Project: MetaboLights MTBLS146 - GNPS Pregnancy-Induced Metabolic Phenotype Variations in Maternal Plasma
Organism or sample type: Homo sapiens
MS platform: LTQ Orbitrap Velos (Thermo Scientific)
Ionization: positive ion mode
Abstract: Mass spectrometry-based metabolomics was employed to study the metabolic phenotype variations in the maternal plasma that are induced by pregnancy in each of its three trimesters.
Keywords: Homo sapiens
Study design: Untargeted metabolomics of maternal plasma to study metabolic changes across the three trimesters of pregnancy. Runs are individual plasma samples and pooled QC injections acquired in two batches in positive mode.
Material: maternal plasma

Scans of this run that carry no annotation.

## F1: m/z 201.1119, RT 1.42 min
peak	Ion m/z	Relative intensity %
1	183.132	100
2	173.163	3
3	169.023	13
4	165.143	3
5	157.023	3
6	155.133	3
7	153.117	2
8	147.047	7
9	129.097	95
10	111.119	30

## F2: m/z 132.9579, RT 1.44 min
peak	Ion m/z	Relative intensity %
1	115.055	14
2	101.033	10
3	97.119	4
4	90.092	2
5	89.026	100
6	88.064	7
7	87.069	11

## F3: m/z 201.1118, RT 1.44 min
peak	Ion m/z	Relative intensity %
1	183.069	100
2	173.040	3
3	169.006	14
4	165.068	3
5	156.965	4
6	155.019	3
7	153.160	2
8	147.163	7
9	129.058	99
10	111.075	29
11	101.113	4

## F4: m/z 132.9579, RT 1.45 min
peak	Ion m/z	Relative intensity %
1	114.990	16
2	105.033	13
3	101.025	14
4	97.040	5
5	91.094	3
6	90.087	3
7	88.987	100
8	88.050	7
9	87.103	14
10	73.022	2

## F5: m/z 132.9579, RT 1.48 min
peak	Ion m/z	Relative intensity %
1	119.025	2
2	115.001	11
3	105.101	8
4	101.032	100
5	97.081	3
6	89.001	52
7	88.057	4
8	87.075	7

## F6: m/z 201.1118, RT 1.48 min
peak	Ion m/z	Relative intensity %
1	183.099	98
2	173.071	2
3	169.002	11
4	165.105	3
5	157.030	4
6	155.111	3
7	153.097	3
8	147.066	7
9	129.084	100
10	111.084	31
11	101.121	5

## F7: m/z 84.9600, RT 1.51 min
peak	Ion m/z	Relative intensity %
1	71.097	6
2	67.051	35
3	57.020	100
4	55.056	13

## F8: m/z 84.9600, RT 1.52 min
peak	Ion m/z	Relative intensity %
1	73.222	3
2	71.161	12
3	69.107	8
4	67.150	45
5	57.143	100

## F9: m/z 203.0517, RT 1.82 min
peak	Ion m/z	Relative intensity %
1	185.050	24
2	143.012	100
3	127.991	2
4	113.083	11
5	82.964	9
6	81.047	7

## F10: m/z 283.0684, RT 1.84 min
peak	Ion m/z	Relative intensity %
1	265.192	2
2	251.213	6
3	247.010	10
4	244.966	8
5	239.982	5
6	239.058	100
7	224.903	8
8	223.010	6
9	219.083	16
10	217.129	17
11	214.768	14
12	157.203	3
13	152.953	37
14	140.993	5

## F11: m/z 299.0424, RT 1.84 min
peak	Ion m/z	Relative intensity %
1	280.126	2
2	266.281	3
3	263.026	36
4	260.880	41
5	256.094	6
6	255.173	10
7	253.104	8
8	240.994	53
9	240.076	11
10	239.007	74
11	235.231	5
12	230.878	100
13	217.035	5
14	182.873	2
15	180.969	41
16	177.161	4
17	173.055	6
18	169.165	2
19	158.943	3
20	130.091	3
21	115.030	12
22	113.010	14

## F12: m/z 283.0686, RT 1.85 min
peak	Ion m/z	Relative intensity %
1	265.269	3
2	247.060	3
3	244.987	4
4	240.141	6
5	239.091	100
6	224.954	5
7	222.970	6
8	219.143	14
9	217.142	13
10	214.839	8
11	152.964	40
12	140.859	4

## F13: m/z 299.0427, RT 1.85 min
peak	Ion m/z	Relative intensity %
1	262.973	34
2	261.106	18
3	256.274	3
4	255.109	3
5	253.161	18
6	240.990	27
7	240.061	6
8	238.994	43
9	235.056	7
10	230.904	100
11	227.002	3
12	225.274	11
13	216.982	5
14	208.962	4
15	187.175	3
16	181.013	28
17	178.191	5
18	177.189	4
19	169.121	8
20	130.041	6
21	114.951	12
22	112.978	7

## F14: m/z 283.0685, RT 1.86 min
peak	Ion m/z	Relative intensity %
1	265.180	5
2	253.228	2
3	246.912	3
4	244.973	7
5	240.106	8
6	239.050	100
7	224.988	5
8	223.030	7
9	219.193	13
10	217.154	18
11	214.992	8
12	157.137	2
13	152.955	32
14	140.985	4

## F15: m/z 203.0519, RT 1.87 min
peak	Ion m/z	Relative intensity %
1	185.038	75
2	175.346	3
3	159.415	19
4	143.065	100
5	141.196	5
6	113.071	17

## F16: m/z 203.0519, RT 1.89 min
peak	Ion m/z	Relative intensity %
1	188.053	4
2	185.012	17
3	175.077	9
4	171.057	7
5	143.169	100
6	112.986	16
7	83.105	3

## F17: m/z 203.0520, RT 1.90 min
peak	Ion m/z	Relative intensity %
1	185.097	60
2	175.208	18
3	143.146	100
4	113.034	31
5	111.083	3

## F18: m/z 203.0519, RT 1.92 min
peak	Ion m/z	Relative intensity %
1	185.036	100
2	184.138	12
3	161.192	10
4	160.124	9
5	159.084	10
6	157.982	4
7	146.117	7
8	143.048	76
9	129.977	7
10	129.094	9
11	88.122	6

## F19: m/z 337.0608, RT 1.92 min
peak	Ion m/z	Relative intensity %
1	319.126	3
2	293.143	11
3	291.097	13
4	279.134	65
5	277.064	3
6	275.122	6
7	247.971	2
8	247.077	88
9	235.075	4
10	233.070	21
11	221.041	12
12	217.067	63
13	213.016	2
14	205.031	2
15	204.011	68
16	203.080	100
17	178.044	3
18	175.039	22
19	160.069	3
20	146.090	4
21	138.077	6
22	131.989	7

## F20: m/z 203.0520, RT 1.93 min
peak	Ion m/z	Relative intensity %
1	188.150	10
2	185.079	54
3	172.121	100
4	158.104	94
5	143.036	58
6	133.136	9
7	113.096	4
8	112.110	3
9	88.118	11

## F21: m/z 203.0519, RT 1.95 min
peak	Ion m/z	Relative intensity %
1	188.146	2
2	186.118	2
3	185.146	9
4	175.101	3
5	173.061	4
6	172.139	100
7	160.187	2
8	159.119	5
9	158.132	83
10	143.080	12
11	133.128	43

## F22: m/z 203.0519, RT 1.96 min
peak	Ion m/z	Relative intensity %
1	186.152	2
2	185.085	13
3	175.123	3
4	172.104	100
5	171.196	3
6	160.096	2
7	158.118	52
8	143.099	8
9	133.056	35
10	126.128	4
11	116.096	46
12	100.140	3
13	88.086	28

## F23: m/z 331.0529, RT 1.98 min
peak	Ion m/z	Relative intensity %
1	287.099	100
2	273.115	5
3	271.052	3
4	269.091	29
5	225.045	16

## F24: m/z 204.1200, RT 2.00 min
peak	Ion m/z	Relative intensity %
1	145.082	89
2	144.127	6
3	85.068	100
4	60.091	13

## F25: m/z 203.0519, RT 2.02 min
peak	Ion m/z	Relative intensity %
1	188.139	7
2	186.172	25
3	185.014	82
4	176.186	6
5	175.103	16
6	173.168	4
7	172.085	100
8	171.042	4
9	161.018	3
10	160.195	19
11	159.094	4
12	157.060	3
13	146.109	3
14	143.079	42
15	133.148	45
16	131.147	4
17	126.087	34
18	121.010	4
19	115.092	14
20	114.150	8
21	104.067	3
22	100.064	84

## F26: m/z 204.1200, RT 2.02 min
peak	Ion m/z	Relative intensity %
1	145.035	90
2	144.128	7
3	85.030	100
4	60.095	15

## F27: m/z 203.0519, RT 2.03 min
peak	Ion m/z	Relative intensity %
1	188.081	6
2	187.126	5
3	186.175	7
4	185.090	96
5	175.140	10
6	173.094	5
7	172.063	100
8	161.089	6
9	160.103	5
10	158.131	63
11	157.167	19
12	144.020	5
13	143.079	65
14	133.105	35
15	116.124	36
16	115.100	23
17	85.073	3
18	71.087	6

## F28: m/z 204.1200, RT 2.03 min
peak	Ion m/z	Relative intensity %
1	145.038	81
2	144.166	6
3	85.061	100
4	60.095	13

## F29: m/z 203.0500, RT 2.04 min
peak	Ion m/z	Relative intensity %
1	186.005	8
2	185.075	49
3	175.219	18
4	172.185	54
5	167.062	8
6	161.132	9
7	160.112	6
8	159.176	13
9	158.207	54
10	144.989	3
11	143.884	7
12	142.998	100
13	137.151	3
14	131.120	3
15	130.064	8
16	116.093	35
17	101.051	2
18	100.116	54
19	87.982	12
20	70.036	7

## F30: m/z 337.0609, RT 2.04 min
peak	Ion m/z	Relative intensity %
1	319.180	3
2	293.171	11
3	291.111	13
4	279.133	63
5	278.177	2
6	277.113	3
7	275.156	7
8	247.119	89
9	235.108	4
10	233.065	19
11	221.112	12
12	217.078	66
13	213.113	3
14	204.020	69
15	203.118	100
16	178.044	4
17	175.072	22
18	160.169	4
19	146.034	5
20	138.177	8
21	132.027	7
